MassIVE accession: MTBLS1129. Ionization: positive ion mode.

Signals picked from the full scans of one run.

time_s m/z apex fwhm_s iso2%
494 451.317 2.1e4 3 -
494 893.557 3.3e3 12 -
494 719.627 1.4e4 4 14
496 357.137 7.7e3 84 -
496 354.284 7.5e3 82 -
496 217.104 7.7e3 4 -
496 706.538 3.3e3 4 -
497 494.565 1.1e4 3 -
497 247.167 5.0e3 31 -
497 516.388 5.0e3 26 -
498 336.324 6.5e3 3 -
498 750.538 4.3e3 12 -
498 230.141 3.1e3 5 -
498 568.426 2.0e4 3 -
498 229.139 7.5e3 8 -
498 247.163 4.6e3 2 -
498 163.098 3.2e3 102 -
499 413.262 6.9e3 3 -
499 706.589 3.0e3 5 -
500 194.153 1.8e4 122 -
500 428.335 8.0e3 24 -
500 610.577 5.2e3 3 -
501 236.070 5.5e3 8 -
501 189.113 3.7e3 110 -
501 812.547 3.1e3 5 -
502 311.312 3.3e3 5 -
502 341.302 3.6e3 4 -
502 229.142 7.8e3 5 -
502 312.090 4.8e3 4 24
503 149.081 5.4e3 90 -
503 248.055 4.6e3 51 -
503 633.149 9.5e3 2 39
503 136.021 4.9e3 170 -
503 371.106 4.3e3 3 -
503 371.098 4.8e3 3 19
503 355.067 3.9e3 3 -
504 166.105 6.6e3 55 -
505 236.073 5.1e3 3 -
505 217.107 7.9e3 3 -
506 247.167 5.2e3 31 -
506 220.023 5.6e3 49 -
506 236.070 5.3e3 4 -
506 820.611 4.6e3 4 -
506 229.139 8.5e3 4 -
507 776.584 7.6e3 3 -
508 774.541 4.3e3 6 -
508 721.642 4.0e3 5 -
508 685.434 1.2e4 11 -
508 737.515 7.2e3 4 13
508 766.545 4.1e3 17 -
509 567.377 3.8e3 3 -
509 688.535 2.4e4 4 8
509 522.596 1.4e4 4 7
509 693.490 1.1e4 4 -
509 686.439 5.1e3 11 -
510 649.463 2.1e4 4 7
510 284.297 2.1e4 2 -
510 366.377 8.2e3 2 -
510 393.216 7.0e3 2 -
510 382.316 4.6e3 5 -
510 133.063 3.2e3 3 -
511 628.512 4.8e3 4 -
511 850.555 4.0e3 5 -
511 556.458 2.3e4 4 5
511 584.485 7.1e3 5 -
511 271.151 3.4e3 6 -
511 217.104 7.9e3 5 -
511 512.428 7.5e3 4 8
511 427.304 6.7e3 84 -
511 788.608 5.0e3 11 -
511 383.278 4.4e3 3 -
512 473.361 1.1e4 4 -
512 540.461 8.0e3 4 -
512 229.139 8.3e3 5 -
513 229.142 8.1e3 6 -
513 638.605 3.5e3 5 -
514 261.130 7.5e3 79 -
515 149.022 1.3e4 4 -
515 429.241 7.1e3 3 13
516 413.472 2.1e4 2 -
516 217.107 7.8e3 5 -
516 261.133 7.4e3 4 -
516 121.028 4.1e3 4 -
516 167.032 3.9e3 4 -
516 746.597 4.0e3 9 -
518 665.461 3.4e3 3 -
518 689.555 3.1e3 12 -
519 401.336 3.7e3 4 -
519 401.344 4.1e3 3 -
519 234.040 2.2e4 149 -
519 831.568 6.7e3 24 -
519 220.023 6.6e3 42 -
519 425.214 5.5e3 61 -
520 383.203 3.6e3 33 -
520 403.238 4.2e3 3 -
520 459.302 9.8e3 3 7
520 504.359 4.9e3 4 -
520 481.285 4.0e3 3 -
523 550.628 8.6e3 4 10
524 229.139 7.4e3 7 -
526 321.314 7.1e3 3 -
526 166.103 6.1e3 9 -
528 217.104 8.7e3 13 -
528 229.142 8.1e3 6 -
529 766.571 5.8e3 19 -
529 149.082 5.4e3 116 -
529 236.070 3.8e3 3 -
530 313.327 3.1e3 4 -
530 248.055 4.3e3 77 -
530 312.327 1.4e4 5 4
531 217.107 8.2e3 4 -
532 419.315 4.6e3 7 -
533 441.296 8.9e3 7 6
533 217.104 8.3e3 7 -
534 236.070 3.5e3 2 -
534 166.104 6.3e3 10 -
535 520.509 1.1e4 6 8
535 560.502 6.5e3 6 -
535 521.509 4.0e3 3 -
540 209.202 2.0e4 2 -
540 393.213 1.0e4 2 -
540 310.311 6.6e3 2 -
540 167.993 4.9e3 1 -
540 212.073 4.6e3 2 -
540 318.931 3.9e3 3 -
541 236.070 3.7e3 8 -
541 147.931 1.6e4 61 -
541 149.931 1.6e4 67 -
541 229.139 8.1e3 12 -
543 780.550 1.9e4 26 -
544 217.104 6.3e3 2 -
545 781.553 7.8e3 27 -
549 270.275 3.3e3 3 -
553 217.104 7.4e3 8 -
554 270.275 3.4e3 3 -
560 236.073 3.6e3 23 -
560 217.104 7.5e3 6 -
561 220.026 4.7e3 3 -
564 229.139 7.1e3 19 -
566 229.142 6.5e3 2 -
567 429.371 3.5e3 3 -
567 806.568 3.5e3 3 -
569 220.023 5.3e3 13 -
570 209.203 2.0e4 2 -
570 284.298 1.8e4 2 -
570 332.334 1.4e4 1 -
570 310.310 7.0e3 2 -
570 140.999 6.1e3 1 -
570 167.994 6.0e3 2 -
570 179.063 3.1e3 2 -
571 806.561 4.8e3 26 -
571 664.460 3.5e3 13 -
572 406.263 3.6e3 65 -
573 553.628 7.6e3 2 -
573 569.366 6.3e3 4 15
574 220.023 5.9e3 6 -
577 220.026 6.3e3 8 -
578 532.385 1.0e4 41 -
578 125.084 2.1e4 146 -
579 217.104 9.9e3 17 -
582 236.070 4.4e3 3 -
583 109.076 5.9e3 147 -
583 217.107 1.1e4 2 -
583 220.023 5.7e3 8 -
584 164.120 3.1e3 4 -
584 664.466 3.3e3 11 -
584 217.104 1.0e4 3 -
585 429.369 3.6e3 5 -
587 220.026 6.0e3 3 -
589 229.139 9.2e3 4 -
589 229.142 9.0e3 14 -
590 164.116 3.2e3 14 -
590 189.113 3.8e3 21 -
591 247.167 3.0e3 22 -
591 245.099 3.0e3 9 -
592 236.073 4.9e3 29 -
593 416.363 9.8e3 5 -
593 415.354 3.7e3 4 -
595 738.547 1.1e4 5 11
598 664.460 3.3e3 34 -
599 247.167 3.1e3 14 -
599 123.091 1.3e4 140 -
599 229.139 9.8e3 10 -
600 137.107 4.1e3 140 -
600 220.023 5.8e3 11 -
600 216.918 2.5e4 2 -
600 332.334 1.6e4 2 -
600 393.211 9.6e3 2 -
600 312.329 8.6e3 2 -
600 316.934 7.9e3 1 -
600 280.099 7.2e3 3 -
600 310.314 7.2e3 2 -
602 220.026 5.7e3 10 -
604 217.107 1.0e4 4 -
606 722.553 1.7e4 4 10
607 248.055 3.6e3 25 -
608 229.139 8.3e3 3 -
609 558.484 8.4e3 4 -
609 518.494 6.4e3 4 -
609 220.023 5.3e3 3 -
609 492.478 3.3e3 5 -
610 229.142 8.5e3 12 -
613 445.366 3.7e3 4 16
613 217.104 1.1e4 33 -
616 229.139 8.1e3 5 -
623 229.142 7.8e3 3 -
624 220.023 5.0e3 3 -
624 247.167 3.7e3 19 -
627 217.104 1.1e4 13 -
627 279.092 1.0e4 15 -
627 229.139 7.8e3 6 -
628 220.023 5.9e3 4 -
629 220.026 5.5e3 9 -
629 164.119 3.3e3 50 -
630 138.102 8.1e3 142 -
630 216.918 2.5e4 1 -
630 284.297 1.8e4 2 -
630 370.357 1.8e4 2 -
630 141.001 9.6e3 2 -
630 393.213 8.7e3 3 -
630 280.100 8.6e3 2 -
630 338.341 8.6e3 2 -
630 167.995 6.8e3 2 -
631 111.091 1.1e4 114 -
631 150.102 6.3e3 143 -
631 274.276 3.2e3 4 -
632 97.076 6.6e3 6 -
633 642.580 3.0e3 6 -
634 437.195 7.9e3 4 -
634 279.092 9.3e3 3 -
634 588.533 1.2e4 4 8
634 185.115 7.8e3 4 -
635 229.142 1.0e4 3 -
635 236.073 9.8e3 5 -
635 444.335 3.0e3 4 -
635 106.059 2.7e4 1 -
635 158.965 2.6e4 3 -
635 669.417 2.5e4 2 -
635 361.235 1.8e4 2 -
635 121.966 1.4e4 2 -
635 359.241 1.3e4 3 -
635 149.931 1.0e4 2 -
635 326.875 7.6e3 3 -
635 301.076 6.6e3 3 -
635 254.141 6.2e3 2 -
635 441.297 5.3e3 2 -
635 447.905 4.8e3 2 -
635 191.128 4.4e3 3 -
635 100.112 4.3e3 17 -
635 337.105 4.0e3 2 -
635 177.114 3.8e3 13 -
635 62.931 3.7e3 1 -
635 425.215 3.6e3 3 -
635 165.114 2.6e4 2 -
635 217.107 1.4e4 3 -
635 713.441 1.1e4 2 -
635 576.410 1.1e4 3 -
635 148.087 1.0e4 3 -
635 532.385 9.1e3 4 -
635 189.114 7.2e3 7 -
635 204.123 4.6e3 4 -
635 190.107 3.9e3 11 -
635 175.098 3.1e3 10 -
636 524.274 2.4e4 2 -
636 802.534 2.0e4 1 -
636 896.536 1.6e4 2 -
636 620.435 9.3e3 3 -
636 922.548 8.4e3 2 -
636 880.577 5.7e3 2 -
636 213.114 4.6e3 2 -
636 261.130 2.2e4 6 -
636 858.591 1.7e4 2 -
636 810.887 1.2e4 1 -
636 721.473 1.0e4 2 -
636 859.611 6.8e3 1 -
636 723.494 2.7e4 2 -
636 273.917 2.6e4 2 -
636 198.940 2.3e4 2 -
636 494.810 2.3e4 2 -
636 764.545 1.8e4 2 -
636 842.521 1.4e4 1 -
636 309.088 1.1e4 2 -
636 860.613 1.1e4 2 -
636 894.542 1.0e4 1 -
636 776.056 9.8e3 1 -
636 223.990 8.2e3 8 -
636 216.950 7.8e3 2 -
636 544.339 7.2e3 2 -
636 526.294 7.1e3 2 -
636 522.359 7.1e3 2 -
636 789.506 6.9e3 1 -
636 785.068 6.6e3 1 -
636 868.532 5.0e3 2 -
636 319.194 2.6e4 2 -
636 464.747 2.5e4 2 -
636 748.523 2.4e4 2 -
636 795.602 2.3e4 3 -
636 361.276 2.3e4 2 -
636 577.519 2.3e4 3 -
636 364.258 2.3e4 2 -
636 702.542 2.3e4 2 -
636 410.762 2.1e4 2 -
636 413.787 2.1e4 2 -
636 386.763 2.1e4 2 -
636 321.210 2.0e4 2 -
636 729.583 2.0e4 2 -
636 779.554 1.9e4 1 -
636 740.524 1.9e4 2 -
636 838.624 1.8e4 3 -
636 383.788 1.8e4 2 -
636 786.885 1.8e4 1 -
636 764.055 1.6e4 1 -
636 720.576 1.5e4 2 -
636 750.041 1.4e4 1 -
636 731.602 1.4e4 2 -
636 404.785 1.4e4 2 -
636 463.744 1.4e4 2 -
636 609.525 1.4e4 2 -
636 390.767 1.3e4 3 -
636 736.586 1.3e4 2 -
636 426.319 1.3e4 2 -
636 575.504 1.3e4 3 -
636 753.541 1.3e4 2 -
636 369.742 1.3e4 2 -
636 257.939 1.3e4 2 -
636 422.224 1.2e4 1 -
636 583.507 1.2e4 2 -
636 601.515 1.2e4 2 -
636 717.583 1.2e4 2 -
636 490.812 1.2e4 2 -
636 791.555 1.1e4 1 -
636 625.520 1.1e4 3 -
636 728.521 1.1e4 2 -
636 716.516 1.1e4 2 -
636 378.747 1.1e4 3 -
636 331.844 1.1e4 10 -
636 797.623 1.1e4 2 -
636 390.278 1.1e4 2 -
636 719.581 1.1e4 2 -
636 775.041 1.1e4 1 -
636 385.276 1.1e4 1 -
636 497.196 1.0e4 2 -
636 461.803 1.0e4 2 -
636 477.757 1.0e4 2 -
636 385.754 9.9e3 2 -
636 599.499 9.6e3 2 -
636 793.075 9.5e3 2 -
636 746.029 8.8e3 1 -
636 218.911 8.5e3 2 -
636 339.221 8.3e3 2 -
636 738.526 8.1e3 2 -
636 476.313 8.0e3 3 -
636 743.044 7.8e3 2 -
636 772.058 7.0e3 2 -
636 800.625 6.9e3 2 -
636 391.279 6.8e3 2 -
636 502.500 6.7e3 1 -
636 145.981 5.3e3 1 -
636 787.036 5.1e3 2 -
636 520.340 5.0e3 2 -
636 414.736 4.3e3 2 -
636 528.306 4.0e3 1 -
637 380.268 1.8e4 2 -
637 100.957 1.7e4 4 -
637 395.758 1.6e4 2 -
637 627.531 1.6e4 3 -
637 370.244 1.3e4 2 -
637 242.913 1.2e4 4 -
637 143.982 1.2e4 2 -
637 299.886 9.2e3 4 -
637 472.737 9.1e3 3 -
637 484.284 8.1e3 2 -
637 820.514 8.0e3 2 -
637 822.638 7.3e3 1 -
637 265.900 7.2e3 2 -
637 270.922 7.1e3 2 -
637 443.725 6.1e3 2 -
637 719.432 6.0e3 2 -
637 173.929 5.3e3 12 -
637 559.509 5.2e3 3 -
637 548.409 4.7e3 2 -
637 393.742 4.5e3 2 -
637 629.555 3.9e3 3 -
637 278.030 3.5e3 3 -
637 407.757 2.4e4 2 -
637 247.894 2.4e4 8 -
637 347.817 1.9e4 13 -
637 421.225 1.8e4 2 -
637 248.900 1.7e4 9 -
637 406.748 1.2e4 3 -
637 335.167 1.1e4 2 -
637 246.861 9.7e3 3 -
637 420.762 7.5e3 3 -
637 389.732 6.4e3 2 -
637 471.722 6.0e3 2 -
637 378.210 5.5e3 2 -
637 480.721 4.8e3 3 -
637 429.726 4.6e3 2 -
637 300.892 4.4e3 2 -
637 286.892 4.2e3 3 -
